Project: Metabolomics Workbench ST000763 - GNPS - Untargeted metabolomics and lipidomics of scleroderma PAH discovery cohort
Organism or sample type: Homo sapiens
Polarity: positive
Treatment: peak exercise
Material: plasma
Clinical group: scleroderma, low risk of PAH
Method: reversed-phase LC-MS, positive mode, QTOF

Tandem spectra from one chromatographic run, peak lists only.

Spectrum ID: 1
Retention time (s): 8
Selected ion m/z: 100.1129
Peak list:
53.0395 | 4; 55.0552 | 100; 83.0835 | 72
END

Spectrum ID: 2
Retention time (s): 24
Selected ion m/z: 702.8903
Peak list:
112.8960 | 15; 136.9393 | 22; 234.9176 | 27; 276.9040 | 26; 292.8783 | 35; 308.8506 | 26; 310.8474 | 42; 332.8923 | 32; 408.8239 | 18; 506.7981 | 58;
522.7421 | 21; 538.8885 | 16; 604.7783 | 100; 702.8957 | 39
END

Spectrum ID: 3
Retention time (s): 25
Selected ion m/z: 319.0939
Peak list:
136.9405 | 51; 138.9383 | 89; 218.9428 | 20; 220.9412 | 42; 236.9151 | 22; 319.0949 | 100
END

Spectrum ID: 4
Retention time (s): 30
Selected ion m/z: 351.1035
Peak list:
104.9975 | 1; 112.8968 | 1; 136.9351 | 3; 197.1213 | 1; 252.9166 | 8; 253.0951 | 1; 269.0417 | 4; 269.1506 | 2; 291.0849 | 4; 307.0258 | 4;
317.0664 | 5; 333.1865 | 8; 334.2114 | 4; 351.1001 | 100
END

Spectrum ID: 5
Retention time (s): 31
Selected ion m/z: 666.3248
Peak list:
155.0705 | 7; 217.1068 | 8; 252.1114 | 10; 252.1626 | 5; 252.2062 | 4; 425.1299 | 10; 426.1267 | 13; 428.1417 | 8; 453.1650 | 35; 605.2855 | 8;
606.2445 | 4; 649.2779 | 20; 649.3091 | 89; 666.3302 | 100
END

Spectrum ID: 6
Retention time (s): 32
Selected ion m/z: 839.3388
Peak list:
425.1348 | 34; 453.1651 | 100; 839.3351 | 12
END

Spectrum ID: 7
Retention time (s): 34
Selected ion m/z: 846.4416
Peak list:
119.0853 | 14; 135.0801 | 5; 281.1378 | 11; 415.2095 | 100; 432.2362 | 49; 846.4375 | 19
END

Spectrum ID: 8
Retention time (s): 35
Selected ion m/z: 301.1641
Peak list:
55.0209 | 21; 113.0595 | 65; 132.9329 | 23; 136.0839 | 10; 136.9384 | 34; 147.0223 | 40; 180.9779 | 100; 197.0067 | 9; 241.0365 | 14; 244.9945 | 18;
245.0623 | 14; 255.1046 | 10; 283.1135 | 33; 284.1134 | 15
END

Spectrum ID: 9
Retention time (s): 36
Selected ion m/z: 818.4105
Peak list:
119.0863 | 12; 281.1383 | 6; 387.1802 | 25; 404.2059 | 14; 415.2115 | 100; 432.2375 | 50; 818.4099 | 26
END

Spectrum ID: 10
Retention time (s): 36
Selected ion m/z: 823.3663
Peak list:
409.1611 | 22; 437.1933 | 100; 823.3637 | 29
END

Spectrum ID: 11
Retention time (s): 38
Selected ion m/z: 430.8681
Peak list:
119.0889 | 20; 127.0393 | 10; 133.0643 | 89; 135.0855 | 11; 208.9518 | 13; 279.1228 | 28; 281.1346 | 35; 297.1336 | 100; 377.2682 | 12; 413.1914 | 31;
413.3018 | 18; 414.1945 | 37; 415.2135 | 18; 415.2282 | 46
END

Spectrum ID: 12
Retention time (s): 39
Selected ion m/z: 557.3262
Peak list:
143.1185 | 100; 143.1547 | 83; 229.0545 | 6; 363.1332 | 14; 437.1893 | 7; 475.1497 | 4; 497.1982 | 55; 557.3286 | 60
END

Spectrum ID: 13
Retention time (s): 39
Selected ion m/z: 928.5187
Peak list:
415.2101 | 5; 513.1796 | 14; 514.1827 | 14; 514.3154 | 100; 868.3647 | 5
END

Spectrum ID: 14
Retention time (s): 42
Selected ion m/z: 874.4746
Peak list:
119.0858 | 7; 415.2098 | 39; 432.2384 | 7; 443.2069 | 24; 460.2675 | 100
END

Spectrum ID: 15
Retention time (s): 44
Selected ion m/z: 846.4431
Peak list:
119.0859 | 10; 281.1385 | 9; 415.2100 | 100; 432.2367 | 29; 846.4382 | 12
END

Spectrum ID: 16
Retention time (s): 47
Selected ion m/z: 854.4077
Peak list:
437.1905 | 47; 438.1945 | 98; 439.1981 | 100; 440.2015 | 48; 854.4029 | 67
END

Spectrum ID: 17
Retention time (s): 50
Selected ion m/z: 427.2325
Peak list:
59.0639 | 27; 100.1117 | 8; 119.0870 | 4; 283.1829 | 4; 367.0063 | 4; 367.1186 | 3; 410.3237 | 7; 427.2352 | 100
END

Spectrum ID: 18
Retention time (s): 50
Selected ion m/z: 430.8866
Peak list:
98.9838 | 30; 119.0846 | 2; 133.0647 | 26; 134.0699 | 13; 208.9526 | 31; 251.1370 | 7; 264.1306 | 7; 279.1208 | 11; 318.9185 | 14; 318.9366 | 3;
320.9207 | 15; 413.1740 | 4; 414.2002 | 14; 430.8848 | 100
END

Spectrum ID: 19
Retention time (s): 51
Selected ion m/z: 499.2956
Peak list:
83.0887 | 10; 100.1127 | 100; 101.1138 | 56; 102.1259 | 13; 103.1343 | 8; 119.0892 | 16; 231.0559 | 23; 365.1393 | 15; 400.2180 | 8; 400.2567 | 14;
439.0751 | 15; 439.2053 | 12; 464.3513 | 8; 482.3480 | 14
END

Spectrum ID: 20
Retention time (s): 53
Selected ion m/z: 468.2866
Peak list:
83.0871 | 3; 89.0588 | 1; 100.1137 | 27; 184.0721 | 21; 239.1462 | 2; 283.1746 | 1; 331.1418 | 2; 339.0311 | 2; 395.0987 | 2; 405.3282 | 2;
427.1323 | 2; 451.1544 | 2; 451.3253 | 2; 468.2936 | 100
END

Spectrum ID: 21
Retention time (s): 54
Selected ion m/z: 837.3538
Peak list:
423.1583 | 80; 453.1671 | 100; 837.3613 | 18
END

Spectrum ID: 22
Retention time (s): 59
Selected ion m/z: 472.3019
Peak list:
74.0988 | 11; 88.0774 | 100; 88.1143 | 50; 100.1098 | 7; 119.0844 | 11; 133.0651 | 32; 153.0921 | 8; 251.1307 | 40; 303.1595 | 14; 335.2928 | 8;
391.3189 | 9; 409.3320 | 9; 427.2135 | 35; 437.3541 | 6
END

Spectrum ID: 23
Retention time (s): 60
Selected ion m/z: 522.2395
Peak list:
105.0711 | 6; 260.9932 | 6; 265.1100 | 4; 337.0254 | 11; 385.1704 | 4; 393.0865 | 46; 449.1497 | 100; 505.2218 | 35; 522.2454 | 40
END

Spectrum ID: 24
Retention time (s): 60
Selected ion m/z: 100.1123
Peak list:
55.0581 | 100; 83.0881 | 75; 100.1147 | 64
END

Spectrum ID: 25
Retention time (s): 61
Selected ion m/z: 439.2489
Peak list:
100.1140 | 18; 119.0856 | 100; 133.0594 | 11; 173.0703 | 6; 256.9622 | 10; 261.1099 | 46; 263.1267 | 8; 338.2145 | 6; 403.3277 | 7; 403.3518 | 10;
439.2545 | 56
END

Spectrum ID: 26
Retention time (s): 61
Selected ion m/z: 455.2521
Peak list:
59.0628 | 34; 100.1146 | 2; 356.1844 | 2; 395.1448 | 3; 437.3400 | 2; 455.2548 | 100
END

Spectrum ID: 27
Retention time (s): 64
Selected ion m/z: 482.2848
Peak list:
100.1126 | 82; 167.1057 | 9; 184.0746 | 100; 263.2344 | 9; 275.1971 | 9; 279.2360 | 18; 297.1569 | 15; 401.3462 | 35; 419.3690 | 7; 429.3166 | 11;
429.3385 | 25; 429.3514 | 11; 447.3423 | 81; 465.3605 | 26
END

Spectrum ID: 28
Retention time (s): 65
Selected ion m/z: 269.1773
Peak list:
80.9740 | 7; 98.9849 | 100; 100.9893 | 91; 155.0448 | 9; 156.0482 | 7; 157.0509 | 23; 212.1125 | 10; 213.1134 | 27; 269.1783 | 43
END

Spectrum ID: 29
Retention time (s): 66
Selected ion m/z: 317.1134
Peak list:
98.9785 | 10; 109.0966 | 2; 123.1152 | 1; 152.9282 | 3; 196.9145 | 6; 196.9473 | 3; 246.2350 | 4; 256.9614 | 19; 281.2467 | 1; 282.2498 | 19;
300.2557 | 10; 317.1165 | 100
END

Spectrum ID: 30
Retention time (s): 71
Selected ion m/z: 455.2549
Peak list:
59.0636 | 26; 119.0862 | 2; 381.2236 | 4; 391.3595 | 2; 395.1783 | 1; 455.2549 | 100
END

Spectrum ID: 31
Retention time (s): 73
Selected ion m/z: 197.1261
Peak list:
113.0356 | 22; 114.9575 | 4; 136.9361 | 4; 137.9023 | 9; 139.0184 | 8; 152.9287 | 17; 154.9870 | 8; 155.0432 | 11; 155.0835 | 75; 155.1147 | 10;
155.9778 | 4; 167.0834 | 4; 169.1036 | 9; 197.1293 | 100
END

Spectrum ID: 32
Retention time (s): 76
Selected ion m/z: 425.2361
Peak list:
99.0441 | 6; 100.1116 | 5; 133.0662 | 100; 135.0797 | 13; 141.0918 | 8; 151.0762 | 5; 177.1260 | 4; 233.1140 | 8; 291.1613 | 50; 326.2775 | 8;
338.1686 | 6; 365.1404 | 4; 425.2320 | 45
END

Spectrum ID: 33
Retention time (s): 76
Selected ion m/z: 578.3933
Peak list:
184.0730 | 13; 502.3287 | 7; 520.3392 | 100; 578.3890 | 15
END

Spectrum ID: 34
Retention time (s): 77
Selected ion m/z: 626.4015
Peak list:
113.0965 | 18; 184.0732 | 9; 527.2986 | 8; 550.3293 | 5; 568.3373 | 100; 626.4024 | 91
END

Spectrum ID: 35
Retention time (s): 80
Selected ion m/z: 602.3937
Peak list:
184.0727 | 10; 526.3265 | 6; 544.3383 | 100; 602.3887 | 12
END

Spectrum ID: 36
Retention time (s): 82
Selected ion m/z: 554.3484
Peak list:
184.0729 | 46; 413.2688 | 38; 455.2363 | 4; 496.3379 | 100; 507.2409 | 5; 519.3948 | 4; 554.3408 | 12
END

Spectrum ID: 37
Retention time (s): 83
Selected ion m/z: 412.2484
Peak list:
55.0575 | 5; 83.0878 | 8; 100.1126 | 92; 265.0516 | 10; 377.3031 | 8; 395.2928 | 5; 412.2441 | 100
END

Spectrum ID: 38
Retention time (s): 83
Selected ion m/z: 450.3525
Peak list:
100.1121 | 31; 145.1047 | 8; 217.1208 | 11; 242.0733 | 5; 282.1771 | 4; 349.1597 | 7; 367.1962 | 13; 377.1102 | 17; 415.3286 | 11; 433.1312 | 6;
433.1705 | 100; 433.2194 | 5; 433.3222 | 10; 450.3592 | 70
END

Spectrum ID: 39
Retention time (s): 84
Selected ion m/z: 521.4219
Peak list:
86.0978 | 4; 104.1080 | 22; 105.1103 | 6; 124.9999 | 5; 184.0737 | 100; 185.0762 | 32; 338.2786 | 5; 503.3340 | 56
END

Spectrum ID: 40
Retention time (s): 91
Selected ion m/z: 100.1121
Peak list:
53.0424 | 5; 55.0580 | 100; 83.0878 | 70; 100.1145 | 56
END

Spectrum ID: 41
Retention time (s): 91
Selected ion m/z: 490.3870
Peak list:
100.1122 | 35; 221.1537 | 4; 251.1982 | 3; 304.2147 | 5; 407.2527 | 6; 431.1911 | 4; 437.3470 | 8; 445.1860 | 16; 445.2188 | 4; 455.3551 | 6;
473.2213 | 16; 473.3042 | 12; 473.3536 | 12; 490.3874 | 100
END

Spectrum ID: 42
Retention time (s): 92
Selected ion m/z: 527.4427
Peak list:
59.0630 | 28; 60.0874 | 2; 100.1086 | 4; 100.1142 | 2; 104.1098 | 7; 184.0671 | 10; 327.2113 | 2; 405.3651 | 3; 467.1703 | 6; 510.3086 | 3;
510.3373 | 3; 518.3267 | 6; 519.3217 | 7; 527.4456 | 100
END

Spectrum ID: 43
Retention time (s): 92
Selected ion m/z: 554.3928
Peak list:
184.0734 | 15; 478.3295 | 8; 496.3398 | 100; 554.3929 | 13
END

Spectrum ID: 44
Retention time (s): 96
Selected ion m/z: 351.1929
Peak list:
127.0881 | 27; 133.0653 | 26; 145.0996 | 6; 155.0795 | 9; 167.1075 | 7; 173.1294 | 35; 201.1275 | 100; 272.9760 | 17; 334.1865 | 5
END

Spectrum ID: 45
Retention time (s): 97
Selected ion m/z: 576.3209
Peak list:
100.1131 | 9; 183.0410 | 12; 229.0009 | 32; 379.1039 | 10; 435.1689 | 93; 459.2505 | 8; 477.2161 | 89; 518.3201 | 15; 559.2984 | 5; 576.3190 | 100
END

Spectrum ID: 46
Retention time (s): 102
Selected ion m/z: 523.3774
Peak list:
104.1077 | 21; 105.1104 | 5; 124.9998 | 5; 184.0734 | 100; 185.0762 | 29; 340.2929 | 4; 505.3481 | 49
END

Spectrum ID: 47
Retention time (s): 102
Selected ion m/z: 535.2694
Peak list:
59.0625 | 11; 104.1068 | 3; 255.1635 | 1; 256.9688 | 1; 307.1104 | 1; 363.1771 | 1; 414.9433 | 1; 414.9603 | 2; 435.1697 | 2; 475.2200 | 2;
476.2265 | 8; 477.2212 | 1; 518.2202 | 1; 535.2742 | 100
END

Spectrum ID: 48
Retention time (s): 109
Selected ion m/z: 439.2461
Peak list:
133.0649 | 5; 135.0798 | 6; 161.1335 | 4; 199.1119 | 4; 207.0999 | 7; 305.1745 | 6; 319.1949 | 100; 379.2184 | 16; 422.3631 | 6; 439.2484 | 67
END

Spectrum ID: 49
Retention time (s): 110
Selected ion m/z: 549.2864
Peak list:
59.0630 | 11; 104.1102 | 2; 119.0872 | 4; 120.0895 | 2; 184.0741 | 6; 185.0736 | 1; 398.2062 | 1; 435.1770 | 3; 437.1940 | 4; 489.2545 | 1;
490.2457 | 3; 493.2336 | 2; 532.2781 | 12; 549.2864 | 100
END

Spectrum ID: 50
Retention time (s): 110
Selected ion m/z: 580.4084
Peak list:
184.0730 | 11; 504.3491 | 6; 522.3552 | 100; 580.4067 | 17
END

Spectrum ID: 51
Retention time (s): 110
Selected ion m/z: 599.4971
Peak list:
59.0637 | 10; 219.1759 | 6; 319.1944 | 95; 364.1838 | 8; 526.2940 | 11; 539.3527 | 5; 599.4940 | 100
END

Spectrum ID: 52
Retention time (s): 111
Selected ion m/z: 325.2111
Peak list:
88.1158 | 5; 100.1128 | 2; 155.0846 | 4; 169.1029 | 2; 171.1427 | 2; 182.0927 | 3; 184.0723 | 3; 208.1620 | 8; 223.1083 | 12; 224.1833 | 4;
242.1505 | 3; 280.1002 | 3; 308.2541 | 2; 325.2146 | 100
END

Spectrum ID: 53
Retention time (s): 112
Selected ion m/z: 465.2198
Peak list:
119.0859 | 10; 197.0730 | 12; 213.0492 | 8; 220.1256 | 36; 223.1481 | 16; 225.0685 | 11; 235.1488 | 100; 237.1640 | 33; 259.0126 | 11; 281.1056 | 14;
299.1191 | 10; 313.1299 | 10; 331.1479 | 74; 465.2237 | 22
END

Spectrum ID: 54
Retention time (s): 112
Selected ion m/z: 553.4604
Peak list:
59.0632 | 28; 88.1131 | 100; 89.1132 | 19; 221.1302 | 24; 225.0706 | 16; 235.1472 | 55; 236.1487 | 56; 237.1562 | 17; 238.1660 | 21; 331.1443 | 46;
332.1523 | 64; 466.2138 | 27; 493.1869 | 50; 553.4649 | 72
END

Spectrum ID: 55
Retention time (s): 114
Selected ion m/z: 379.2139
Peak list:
214.9534 | 10; 258.9729 | 5; 280.0996 | 12; 319.1948 | 100
END

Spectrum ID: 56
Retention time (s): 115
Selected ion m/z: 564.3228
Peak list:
83.0877 | 2; 100.1130 | 20; 119.0847 | 3; 220.1279 | 5; 223.1456 | 7; 225.0697 | 3; 235.1468 | 41; 237.1638 | 11; 313.1331 | 7; 331.1437 | 32;
435.1667 | 3; 465.2168 | 17; 547.2805 | 6; 564.3222 | 100
END

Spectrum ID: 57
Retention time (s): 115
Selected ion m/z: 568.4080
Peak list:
184.0727 | 12; 492.3426 | 7; 510.3543 | 100; 568.4062 | 16
END

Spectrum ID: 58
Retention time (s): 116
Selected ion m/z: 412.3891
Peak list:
59.0634 | 10; 83.0873 | 4; 100.1136 | 100; 325.2891 | 6; 412.3874 | 20
END

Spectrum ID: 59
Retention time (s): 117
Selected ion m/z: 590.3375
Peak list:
100.1123 | 6; 183.0398 | 6; 229.0019 | 24; 379.1051 | 6; 435.1681 | 100; 491.2311 | 20; 532.3379 | 4; 590.3329 | 97
END

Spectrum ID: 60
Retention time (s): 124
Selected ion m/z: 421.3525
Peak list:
84.0824 | 13; 89.0617 | 10; 133.0847 | 17; 239.1488 | 100; 257.0060 | 22; 300.9799 | 6; 326.0432 | 29; 338.1491 | 24; 338.1947 | 46; 361.0551 | 7;
403.3653 | 11; 421.3540 | 37
END

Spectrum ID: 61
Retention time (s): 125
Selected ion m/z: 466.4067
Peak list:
133.0865 | 4; 189.1679 | 3; 239.1483 | 17; 279.2336 | 6; 385.3434 | 2; 389.3372 | 3; 389.3526 | 2; 395.3281 | 4; 403.3528 | 11; 413.3351 | 17;
421.3600 | 2; 431.3531 | 22; 449.3628 | 20; 466.4079 | 100
END

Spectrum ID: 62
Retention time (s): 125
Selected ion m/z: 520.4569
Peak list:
100.1130 | 15; 239.1505 | 3; 313.1223 | 7; 369.1826 | 2; 421.3564 | 2; 447.1921 | 13; 503.2550 | 36; 520.4576 | 100
END

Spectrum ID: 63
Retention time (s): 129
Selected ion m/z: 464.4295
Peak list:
57.0731 | 5; 88.0770 | 6; 88.1137 | 35; 171.1373 | 100; 282.0521 | 5; 292.2988 | 32; 310.3109 | 33; 411.3286 | 7; 429.3231 | 6; 429.3497 | 5;
446.3026 | 21; 447.1176 | 6; 447.3422 | 22; 464.4279 | 67
END

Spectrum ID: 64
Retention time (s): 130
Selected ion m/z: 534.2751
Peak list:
244.9968 | 6; 321.0281 | 6; 377.0919 | 19; 433.1527 | 100; 534.2731 | 68
END

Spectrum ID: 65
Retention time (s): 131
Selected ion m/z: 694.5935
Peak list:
83.0880 | 2; 100.1124 | 14; 184.0717 | 3; 377.1996 | 3; 573.4155 | 6; 574.4162 | 41; 577.4723 | 2; 577.4943 | 2; 579.5345 | 18; 595.4851 | 3;
634.3676 | 3; 634.4348 | 25; 694.5964 | 100
END

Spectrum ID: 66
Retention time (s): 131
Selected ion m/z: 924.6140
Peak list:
195.1229 | 31; 377.3270 | 58; 394.3511 | 100; 531.2850 | 5; 924.6163 | 18
END

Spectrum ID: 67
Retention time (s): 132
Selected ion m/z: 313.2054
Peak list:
91.0550 | 58; 149.0228 | 82; 205.0844 | 21; 295.1933 | 100; 295.2160 | 5
END

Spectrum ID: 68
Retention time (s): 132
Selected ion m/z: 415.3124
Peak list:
295.1944 | 100; 355.2180 | 21
END

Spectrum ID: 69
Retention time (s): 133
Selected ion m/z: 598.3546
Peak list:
83.0881 | 1; 100.1138 | 15; 499.2907 | 1; 509.2882 | 2; 535.3026 | 1; 538.1419 | 1; 538.2831 | 6; 557.4544 | 1; 562.3136 | 2; 562.4826 | 1;
580.4537 | 1; 580.4964 | 4; 581.2350 | 9; 598.3497 | 100
END

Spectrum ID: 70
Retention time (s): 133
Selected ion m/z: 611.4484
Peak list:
295.1933 | 100; 355.2152 | 4; 524.3615 | 5; 551.4321 | 83; 558.4595 | 4; 576.4603 | 6; 576.4785 | 5; 594.4819 | 8
END

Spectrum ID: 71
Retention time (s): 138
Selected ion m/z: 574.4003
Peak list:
100.1133 | 12; 119.0875 | 8; 184.0735 | 6; 395.1845 | 5; 421.2045 | 3; 423.2007 | 2; 423.2360 | 2; 453.1718 | 2; 454.1851 | 6; 512.3226 | 2;
514.3100 | 2; 539.2767 | 11; 557.3009 | 21; 574.3980 | 100
END

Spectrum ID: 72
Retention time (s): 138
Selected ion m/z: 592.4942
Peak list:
59.0624 | 15; 100.1122 | 27; 251.2008 | 12; 279.2314 | 14; 389.3407 | 12; 461.3626 | 7; 493.3907 | 9; 521.4376 | 10; 533.2770 | 7; 534.3547 | 17;
539.4442 | 18; 557.4559 | 100; 562.3168 | 10; 575.4640 | 65
END

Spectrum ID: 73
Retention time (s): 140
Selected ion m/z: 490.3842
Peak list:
83.0884 | 4; 100.1130 | 52; 310.1507 | 2; 318.3190 | 3; 322.0318 | 3; 378.0949 | 10; 391.2169 | 3; 391.2742 | 7; 391.2965 | 3; 407.2275 | 3;
434.1465 | 2; 455.3508 | 5; 473.2172 | 3; 490.3872 | 100
END

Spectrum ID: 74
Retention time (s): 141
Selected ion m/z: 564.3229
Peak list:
100.1133 | 5; 220.1237 | 9; 223.1487 | 6; 225.0676 | 3; 235.1475 | 43; 237.1648 | 7; 313.1354 | 3; 331.1462 | 56; 465.2176 | 13; 505.2519 | 5;
564.3219 | 100
END

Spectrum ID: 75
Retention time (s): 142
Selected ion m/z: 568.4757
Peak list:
100.1130 | 5; 184.0712 | 4; 327.2000 | 9; 404.2505 | 4; 448.2476 | 4; 465.2299 | 27; 492.3348 | 7; 497.4338 | 4; 510.3557 | 26; 524.3513 | 4;
524.3769 | 6; 533.4477 | 13; 551.4681 | 5; 568.4792 | 100
END

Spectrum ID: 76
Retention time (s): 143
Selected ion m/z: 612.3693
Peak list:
100.1126 | 5; 279.2301 | 7; 297.2421 | 3; 315.2528 | 5; 379.1903 | 4; 391.3575 | 5; 405.3732 | 7; 435.3469 | 10; 449.2622 | 5; 525.3755 | 12;
559.4702 | 20; 577.4819 | 47; 595.4903 | 33; 612.3658 | 100
END

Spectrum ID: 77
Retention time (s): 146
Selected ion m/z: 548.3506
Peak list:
119.0861 | 27; 133.0648 | 9; 263.1266 | 9; 397.1990 | 14; 411.1772 | 7; 433.1534 | 9; 489.2858 | 16; 531.2723 | 100; 548.3568 | 50
END

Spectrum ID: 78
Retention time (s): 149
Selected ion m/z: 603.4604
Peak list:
100.1128 | 27; 101.1123 | 12; 321.2096 | 91; 377.0920 | 9; 378.0949 | 10; 433.1549 | 37; 434.1561 | 59; 504.2478 | 4; 533.2655 | 5; 542.2247 | 9;
543.2398 | 6; 603.4649 | 100
END

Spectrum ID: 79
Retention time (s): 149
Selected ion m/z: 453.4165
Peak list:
89.0612 | 18; 133.0856 | 28; 134.0906 | 9; 177.1141 | 8; 239.1487 | 100; 240.1520 | 71; 436.3707 | 64
END

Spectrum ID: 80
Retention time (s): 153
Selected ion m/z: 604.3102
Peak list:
74.0989 | 12; 119.0850 | 2; 263.1255 | 3; 531.2773 | 11; 531.2957 | 3; 543.3844 | 2; 602.3973 | 1; 604.3133 | 100
END

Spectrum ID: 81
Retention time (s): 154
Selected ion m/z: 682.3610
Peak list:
525.1791 | 3; 581.2427 | 12; 637.3045 | 24; 682.3619 | 100
END

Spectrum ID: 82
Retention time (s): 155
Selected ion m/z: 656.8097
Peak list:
525.1802 | 6; 526.1825 | 5; 527.1854 | 8; 581.2408 | 26; 582.2463 | 9; 583.2454 | 38; 637.3030 | 70; 638.3089 | 5; 639.3088 | 100; 640.3123 | 12;
654.3275 | 10; 656.8101 | 19
END

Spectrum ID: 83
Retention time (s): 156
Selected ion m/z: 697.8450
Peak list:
100.1139 | 6; 525.1743 | 6; 581.2424 | 22; 582.2467 | 9; 637.3039 | 90; 638.3086 | 37; 659.2892 | 100; 697.8476 | 18
END

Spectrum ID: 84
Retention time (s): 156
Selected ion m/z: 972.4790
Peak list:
581.2438 | 13; 637.3050 | 100; 638.3093 | 4; 654.3311 | 30; 972.4789 | 24
END

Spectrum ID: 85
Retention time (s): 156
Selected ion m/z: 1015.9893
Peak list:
637.3083 | 8; 638.3203 | 7; 659.2858 | 100; 736.4092 | 87; 737.4094 | 6; 1015.9973 | 70
END

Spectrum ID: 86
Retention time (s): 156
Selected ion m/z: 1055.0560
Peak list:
100.1130 | 5; 736.4094 | 100; 737.4128 | 60; 1055.0560 | 24
END

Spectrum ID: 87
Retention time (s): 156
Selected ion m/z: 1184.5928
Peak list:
397.2007 | 6; 531.2744 | 100; 548.3007 | 11; 637.3050 | 8; 1184.6000 | 42
END

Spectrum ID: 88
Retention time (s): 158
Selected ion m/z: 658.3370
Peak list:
582.2495 | 5; 583.2546 | 4; 584.2510 | 12; 585.2530 | 25; 638.3057 | 9; 639.3138 | 9; 640.3086 | 6; 641.3158 | 100; 658.3364 | 29
END

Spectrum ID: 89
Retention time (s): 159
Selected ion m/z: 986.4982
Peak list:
581.2388 | 10; 637.3036 | 100; 654.3347 | 21; 659.2916 | 5; 682.3638 | 90; 986.4920 | 26
END

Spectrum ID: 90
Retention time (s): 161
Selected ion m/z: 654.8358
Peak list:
525.1779 | 11; 581.2429 | 44; 582.2399 | 8; 637.3047 | 100; 638.3079 | 35
END

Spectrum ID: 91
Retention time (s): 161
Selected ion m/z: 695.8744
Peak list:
59.0628 | 29; 100.1128 | 15; 526.1823 | 10; 580.5294 | 33; 580.5466 | 7; 581.2335 | 19; 582.2464 | 7; 637.2983 | 100; 637.3325 | 5; 638.3018 | 70;
638.3334 | 5; 654.3239 | 14; 654.3380 | 8; 655.3213 | 5
END
